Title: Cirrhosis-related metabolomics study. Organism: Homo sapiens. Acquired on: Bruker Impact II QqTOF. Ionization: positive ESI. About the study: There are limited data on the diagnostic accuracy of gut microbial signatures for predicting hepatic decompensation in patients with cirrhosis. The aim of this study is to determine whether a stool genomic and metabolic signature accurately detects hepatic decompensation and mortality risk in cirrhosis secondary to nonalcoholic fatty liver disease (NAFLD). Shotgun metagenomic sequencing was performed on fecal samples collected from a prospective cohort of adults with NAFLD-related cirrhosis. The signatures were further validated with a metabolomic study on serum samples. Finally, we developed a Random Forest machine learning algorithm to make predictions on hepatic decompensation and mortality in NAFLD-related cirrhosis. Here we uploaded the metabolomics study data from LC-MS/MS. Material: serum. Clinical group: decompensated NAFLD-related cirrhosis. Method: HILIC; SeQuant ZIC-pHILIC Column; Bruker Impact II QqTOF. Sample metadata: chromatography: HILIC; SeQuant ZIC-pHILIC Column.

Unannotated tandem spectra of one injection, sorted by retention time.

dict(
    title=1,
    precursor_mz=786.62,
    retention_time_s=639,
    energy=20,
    data=[(184.08, 83), (786.61, 100)]
)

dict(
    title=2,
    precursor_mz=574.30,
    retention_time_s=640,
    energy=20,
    data=[(574.31, 100)]
)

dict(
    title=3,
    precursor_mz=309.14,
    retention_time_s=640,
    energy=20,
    data=[(84.05, 26), (97.03, 76), (114.06, 19), (126.06, 13), (127.04, 13), (130.06, 100), (142.06, 20), (147.08, 13), (148.07, 13), (208.07, 26), (225.09, 41), (226.08, 23), (273.12, 86), (274.10, 27), (291.13, 63), (292.11, 82), (294.11, 14), (309.14, 30)]
)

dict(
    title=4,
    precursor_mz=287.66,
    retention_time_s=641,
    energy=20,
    data=[(70.07, 13), (72.08, 46), (84.05, 100), (85.03, 16), (102.06, 25), (106.05, 91), (115.06, 15), (116.08, 15), (126.03, 66), (129.11, 20), (141.07, 18), (168.04, 25), (169.07, 30), (175.13, 30), (194.63, 13), (223.14, 25), (270.07, 16), (274.20, 15)]
)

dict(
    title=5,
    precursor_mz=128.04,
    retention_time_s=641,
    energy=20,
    data=[(83.06, 6), (84.05, 100)]
)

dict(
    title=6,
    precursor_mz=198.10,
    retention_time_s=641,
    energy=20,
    data=[(85.03, 100)]
)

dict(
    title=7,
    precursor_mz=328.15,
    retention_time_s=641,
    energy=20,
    data=[(120.09, 33), (132.09, 17), (148.07, 18), (166.09, 14), (246.12, 12), (264.13, 28), (292.12, 29), (310.14, 100), (311.14, 17)]
)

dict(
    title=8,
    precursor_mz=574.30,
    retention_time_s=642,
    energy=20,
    data=[(574.30, 100)]
)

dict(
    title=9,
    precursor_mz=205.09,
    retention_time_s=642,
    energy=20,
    data=[(84.05, 73), (85.03, 100), (130.06, 33)]
)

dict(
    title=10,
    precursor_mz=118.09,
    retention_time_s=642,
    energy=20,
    data=[(118.09, 100)]
)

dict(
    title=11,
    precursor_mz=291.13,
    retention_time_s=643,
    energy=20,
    data=[(86.10, 28), (87.04, 6), (88.04, 13), (97.03, 10), (98.10, 7), (127.04, 10), (128.11, 7), (132.11, 14), (143.06, 8), (144.11, 9), (161.07, 13), (212.13, 13), (230.14, 46), (248.16, 7), (258.14, 30), (276.15, 100)]
)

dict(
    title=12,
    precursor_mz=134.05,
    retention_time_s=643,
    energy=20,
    data=[(70.03, 7), (74.03, 100), (87.06, 15), (88.04, 20), (116.04, 8)]
)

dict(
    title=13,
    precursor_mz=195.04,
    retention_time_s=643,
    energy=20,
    data=[(73.03, 41), (105.01, 100)]
)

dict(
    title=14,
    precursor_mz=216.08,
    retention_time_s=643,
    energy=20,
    data=[(156.05, 100)]
)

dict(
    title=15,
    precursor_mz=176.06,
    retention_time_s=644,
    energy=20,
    data=[(70.07, 100), (88.04, 10), (113.08, 45), (114.06, 7), (116.08, 6), (118.09, 14), (159.08, 31)]
)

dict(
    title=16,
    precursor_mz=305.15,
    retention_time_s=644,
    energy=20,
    data=[(84.05, 53), (130.05, 91), (159.08, 54), (225.09, 51), (273.11, 100), (288.13, 47)]
)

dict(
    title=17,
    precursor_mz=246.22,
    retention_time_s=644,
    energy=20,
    data=[(84.05, 29), (130.06, 39), (246.21, 100)]
)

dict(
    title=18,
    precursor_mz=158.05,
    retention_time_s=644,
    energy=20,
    data=[(70.07, 100), (113.08, 43)]
)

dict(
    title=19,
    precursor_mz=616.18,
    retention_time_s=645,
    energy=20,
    data=[(616.19, 100)]
)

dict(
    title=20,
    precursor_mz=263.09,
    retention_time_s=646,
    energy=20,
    data=[(72.08, 24), (203.06, 100), (216.13, 25), (248.12, 21)]
)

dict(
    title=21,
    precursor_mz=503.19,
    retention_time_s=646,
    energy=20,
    data=[(203.06, 98), (263.09, 100)]
)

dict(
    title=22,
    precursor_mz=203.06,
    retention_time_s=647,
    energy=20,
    data=[(84.05, 88), (85.03, 100), (130.06, 41)]
)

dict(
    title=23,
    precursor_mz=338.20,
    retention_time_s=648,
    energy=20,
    data=[(262.13, 98), (280.14, 100)]
)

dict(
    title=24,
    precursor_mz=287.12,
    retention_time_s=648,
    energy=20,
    data=[(84.05, 100), (126.03, 55)]
)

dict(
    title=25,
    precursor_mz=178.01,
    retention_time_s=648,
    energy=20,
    data=[(70.07, 63), (118.09, 100)]
)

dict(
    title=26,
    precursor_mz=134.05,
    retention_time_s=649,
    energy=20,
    data=[(70.03, 11), (74.03, 100), (88.04, 39)]
)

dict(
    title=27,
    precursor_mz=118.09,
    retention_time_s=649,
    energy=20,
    data=[(118.09, 100)]
)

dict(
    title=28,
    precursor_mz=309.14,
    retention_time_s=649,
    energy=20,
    data=[(81.04, 18), (84.05, 20), (85.03, 11), (86.06, 11), (97.03, 61), (114.06, 10), (130.05, 85), (142.06, 20), (147.08, 13), (192.07, 10), (208.07, 39), (225.09, 40), (238.08, 11), (256.09, 12), (273.11, 100), (274.12, 13), (291.13, 75), (309.14, 32)]
)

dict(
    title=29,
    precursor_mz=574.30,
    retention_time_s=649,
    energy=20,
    data=[(574.30, 100)]
)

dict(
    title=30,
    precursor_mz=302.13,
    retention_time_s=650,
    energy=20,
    data=[(302.13, 100)]
)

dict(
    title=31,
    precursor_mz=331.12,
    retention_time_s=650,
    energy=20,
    data=[(331.12, 100)]
)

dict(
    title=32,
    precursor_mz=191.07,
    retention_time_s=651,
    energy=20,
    data=[(70.03, 100)]
)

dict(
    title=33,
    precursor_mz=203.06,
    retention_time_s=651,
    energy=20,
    data=[(85.03, 100)]
)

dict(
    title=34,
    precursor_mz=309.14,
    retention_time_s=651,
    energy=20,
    data=[(81.04, 21), (84.05, 27), (96.05, 12), (97.03, 91), (114.06, 13), (130.05, 100), (142.05, 18), (147.08, 12), (162.06, 12), (192.07, 11), (208.07, 42), (225.09, 50), (238.08, 13), (256.09, 14), (273.11, 96), (274.12, 14), (291.12, 58), (309.14, 43)]
)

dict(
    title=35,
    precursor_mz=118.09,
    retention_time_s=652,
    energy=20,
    data=[(118.09, 100)]
)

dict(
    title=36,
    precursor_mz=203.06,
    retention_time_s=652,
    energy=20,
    data=[(85.03, 100)]
)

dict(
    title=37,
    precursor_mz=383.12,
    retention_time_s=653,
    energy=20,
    data=[(203.06, 100), (204.06, 7)]
)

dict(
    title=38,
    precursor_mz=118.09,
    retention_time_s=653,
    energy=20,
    data=[(118.09, 100)]
)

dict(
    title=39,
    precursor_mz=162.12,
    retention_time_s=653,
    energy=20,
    data=[(162.12, 100)]
)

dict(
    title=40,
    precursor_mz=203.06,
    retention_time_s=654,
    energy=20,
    data=[(85.03, 100)]
)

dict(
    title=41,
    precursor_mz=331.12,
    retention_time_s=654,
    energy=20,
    data=[(331.12, 100)]
)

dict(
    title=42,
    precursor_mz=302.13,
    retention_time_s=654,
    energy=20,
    data=[(302.13, 100)]
)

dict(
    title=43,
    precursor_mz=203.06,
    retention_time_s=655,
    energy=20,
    data=[(85.03, 100)]
)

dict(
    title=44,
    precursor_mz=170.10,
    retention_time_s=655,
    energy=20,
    data=[(83.07, 12), (96.07, 16), (97.08, 8), (109.08, 22), (124.09, 100), (170.10, 16)]
)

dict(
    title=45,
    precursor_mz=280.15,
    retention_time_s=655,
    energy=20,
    data=[(72.08, 42), (84.09, 12), (97.03, 9), (114.10, 12), (118.09, 18), (127.04, 11), (130.09, 18), (161.07, 10), (198.12, 20), (216.13, 43), (244.12, 44), (262.14, 100), (263.14, 10)]
)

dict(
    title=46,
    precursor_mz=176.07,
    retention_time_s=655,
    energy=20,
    data=[(70.07, 22), (118.09, 100)]
)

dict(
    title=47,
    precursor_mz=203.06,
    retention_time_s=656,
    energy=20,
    data=[(85.03, 100), (101.01, 52)]
)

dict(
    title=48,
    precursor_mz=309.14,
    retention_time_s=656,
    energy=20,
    data=[(81.04, 16), (84.05, 23), (97.03, 49), (114.06, 14), (130.06, 81), (142.06, 15), (147.08, 8), (162.06, 8), (192.07, 9), (208.07, 34), (225.09, 38), (238.08, 13), (256.09, 12), (273.12, 100), (274.12, 10), (291.13, 64), (292.13, 10), (309.14, 37)]
)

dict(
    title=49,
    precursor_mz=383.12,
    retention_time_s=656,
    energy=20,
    data=[(203.06, 100), (204.06, 5)]
)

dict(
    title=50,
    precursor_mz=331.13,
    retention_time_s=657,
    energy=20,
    data=[(151.05, 20), (331.12, 100)]
)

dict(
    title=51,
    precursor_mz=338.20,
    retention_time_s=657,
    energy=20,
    data=[(262.14, 100), (280.15, 84)]
)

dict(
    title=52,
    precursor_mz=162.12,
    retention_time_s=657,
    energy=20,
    data=[(162.12, 100)]
)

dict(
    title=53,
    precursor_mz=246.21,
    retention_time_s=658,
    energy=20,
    data=[(88.08, 31), (246.21, 100)]
)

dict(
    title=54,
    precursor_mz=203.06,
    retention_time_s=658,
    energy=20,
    data=[(85.03, 100), (119.03, 39)]
)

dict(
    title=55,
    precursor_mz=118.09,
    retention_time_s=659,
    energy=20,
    data=[(118.09, 100)]
)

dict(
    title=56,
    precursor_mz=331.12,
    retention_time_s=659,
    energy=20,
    data=[(331.12, 100)]
)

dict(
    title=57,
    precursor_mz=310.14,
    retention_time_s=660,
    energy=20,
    data=[(81.04, 19), (84.05, 18), (96.05, 8), (97.03, 56), (114.06, 8), (126.06, 8), (130.06, 73), (142.06, 14), (147.08, 16), (192.07, 10), (208.07, 33), (225.09, 35), (238.08, 12), (256.09, 8), (273.12, 100), (274.12, 14), (291.13, 59), (292.13, 11)]
)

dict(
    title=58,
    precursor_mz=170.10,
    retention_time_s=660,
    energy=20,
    data=[(83.06, 17), (96.07, 18), (97.08, 8), (109.08, 10), (124.09, 100), (125.10, 6), (170.10, 9)]
)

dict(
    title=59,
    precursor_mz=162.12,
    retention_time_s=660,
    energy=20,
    data=[(162.12, 100)]
)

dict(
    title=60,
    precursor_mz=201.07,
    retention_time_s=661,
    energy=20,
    data=[(85.03, 69), (98.98, 100), (101.01, 75), (119.02, 82)]
)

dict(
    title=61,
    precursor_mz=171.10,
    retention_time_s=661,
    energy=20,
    data=[(83.06, 23), (96.07, 12), (97.08, 11), (109.08, 17), (124.09, 100)]
)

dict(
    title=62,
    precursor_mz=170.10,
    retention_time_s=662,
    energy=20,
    data=[(81.05, 6), (83.06, 16), (96.07, 13), (97.08, 9), (109.08, 23), (124.09, 100), (125.10, 6), (170.10, 11)]
)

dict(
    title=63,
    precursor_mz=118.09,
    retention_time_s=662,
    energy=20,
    data=[(118.09, 100)]
)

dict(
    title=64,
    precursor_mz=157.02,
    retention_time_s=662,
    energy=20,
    data=[(98.98, 100)]
)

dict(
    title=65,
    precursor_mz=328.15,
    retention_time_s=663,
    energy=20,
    data=[(292.13, 27), (310.14, 100)]
)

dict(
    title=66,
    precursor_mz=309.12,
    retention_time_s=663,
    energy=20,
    data=[(81.04, 15), (84.05, 23), (97.03, 65), (114.06, 11), (130.06, 96), (131.06, 8), (142.06, 18), (147.08, 13), (162.06, 8), (192.07, 9), (208.07, 33), (225.09, 53), (238.08, 10), (256.09, 11), (273.11, 100), (274.12, 16), (291.12, 67), (309.14, 45)]
)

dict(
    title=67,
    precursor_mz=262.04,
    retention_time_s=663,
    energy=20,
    data=[(98.98, 100), (101.01, 48)]
)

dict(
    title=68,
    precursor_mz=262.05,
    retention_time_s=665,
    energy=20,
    data=[(98.98, 100), (101.01, 46), (119.02, 46), (136.08, 76)]
)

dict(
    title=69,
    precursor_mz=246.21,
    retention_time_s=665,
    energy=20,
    data=[(88.08, 36), (246.21, 100)]
)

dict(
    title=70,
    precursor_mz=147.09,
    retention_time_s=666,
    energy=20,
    data=[(84.05, 100), (130.06, 33)]
)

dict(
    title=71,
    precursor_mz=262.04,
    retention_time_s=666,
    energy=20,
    data=[(98.98, 100), (119.02, 44), (136.08, 71), (216.04, 38)]
)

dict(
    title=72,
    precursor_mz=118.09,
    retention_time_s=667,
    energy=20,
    data=[(118.09, 100)]
)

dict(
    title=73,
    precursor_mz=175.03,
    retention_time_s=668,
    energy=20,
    data=[(118.09, 100)]
)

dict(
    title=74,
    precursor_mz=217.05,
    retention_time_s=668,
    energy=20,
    data=[(98.98, 100), (116.99, 27)]
)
